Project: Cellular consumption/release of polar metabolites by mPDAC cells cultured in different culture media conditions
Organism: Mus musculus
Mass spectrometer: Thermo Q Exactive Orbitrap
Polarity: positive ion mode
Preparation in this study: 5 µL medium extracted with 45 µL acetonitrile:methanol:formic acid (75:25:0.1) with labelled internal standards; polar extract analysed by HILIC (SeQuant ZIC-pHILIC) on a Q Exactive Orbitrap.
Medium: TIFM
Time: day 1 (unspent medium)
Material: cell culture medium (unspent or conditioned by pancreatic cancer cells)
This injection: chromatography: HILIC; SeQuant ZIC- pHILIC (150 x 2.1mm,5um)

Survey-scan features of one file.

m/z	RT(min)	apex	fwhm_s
87.603	10.12	1.1e5	8
155.043	10.14	5.2e5	17
104.076	10.14	3.6e5	17
277.200	10.14	1.9e5	14
185.093	10.14	1.9e5	13
168.139	10.14	1.9e5	15
174.088	10.14	1.3e5	9
98.952	10.14	7.2e4	8
146.082	10.15	8.9e5	57
169.986	10.15	4.9e5	12
111.056	10.15	1.1e5	9
100.112	10.15	1.1e5	7
128.071	10.17	9.1e5	14
219.098	10.17	4.8e5	12
148.097	10.17	2.1e5	14
248.135	10.17	1.9e5	9
159.057	10.17	1.5e5	11
84.064	10.17	9.9e4	7
144.983	10.19	9.7e5	27
105.068	10.19	3.1e5	13
274.275	10.19	2.7e5	9
211.013	10.19	1.4e5	8
163.116	10.19	1.2e5	7
174.076	10.21	4.0e5	8
137.046	10.21	2.4e5	18
173.121	10.21	1.5e5	7
169.059	10.23	9.8e5	15
330.074	10.23	2.3e5	7
286.153	10.23	2.2e5	7
105.043	10.25	6.0e5	11
318.125	10.25	4.4e5	13
91.050	10.25	2.0e5	6
283.209	10.25	1.3e5	6
267.098	10.25	1.3e5	12
315.159	10.27	6.8e5	11
210.138	10.27	3.3e5	8
137.075	10.27	3.1e5	6
150.087	10.27	2.7e5	12
209.135	10.27	2.3e5	11
115.088	10.27	2.2e5	5
104.107	10.27	1.4e5	11
146.981	10.31	5.1e5	268
86.096	10.31	4.0e5	5
115.070	10.31	3.3e5	24
221.081	10.33	6.7e5	7
120.102	10.33	5.7e5	33
188.445	10.33	4.8e5	15
74.238	10.33	2.9e5	11
331.071	10.33	2.7e5	8
74.060	10.33	2.4e5	13
271.358	10.33	2.2e5	7
138.067	10.33	1.9e5	17
423.998	10.35	8.8e5	11
432.239	10.35	4.4e5	34
138.075	10.35	4.1e5	9
167.071	10.35	3.2e5	7
116.015	10.35	2.6e5	5
98.819	10.35	2.1e5	13
427.107	10.37	6.5e5	12
523.459	10.37	6.0e5	12
163.133	10.37	5.5e5	27
424.007	10.37	5.4e5	21
184.731	10.37	4.2e5	13
350.419	10.37	4.2e5	12
271.362	10.37	4.0e5	14
128.709	10.37	3.8e5	14
165.625	10.37	3.8e5	16
221.040	10.37	3.7e5	15
469.814	10.37	3.7e5	19
144.157	10.37	3.6e5	14
116.007	10.37	3.2e5	19
162.563	10.37	3.0e5	16
74.255	10.37	2.7e5	11
125.920	10.37	2.7e5	9
85.261	10.37	2.7e5	14
150.226	10.37	2.7e5	18
98.842	10.37	2.6e5	9
94.785	10.37	2.6e5	14
90.458	10.37	2.6e5	8
637.977	10.39	8.1e5	11
340.029	10.39	7.2e5	11
353.109	10.39	5.1e5	14
364.166	10.39	4.6e5	15
211.764	10.39	4.2e5	15
206.291	10.39	4.2e5	9
159.436	10.39	3.8e5	9
108.151	10.39	3.7e5	13
149.337	10.39	3.6e5	13
93.018	10.39	3.6e5	12
152.945	10.39	3.6e5	13
119.329	10.39	3.6e5	16
115.618	10.39	3.5e5	15
463.747	10.39	3.5e5	9
301.951	10.39	3.5e5	15
109.809	10.39	3.4e5	14
232.648	10.39	3.3e5	16
192.272	10.39	3.3e5	18
119.059	10.39	3.2e5	9
113.241	10.39	3.2e5	11
250.891	10.39	3.2e5	20
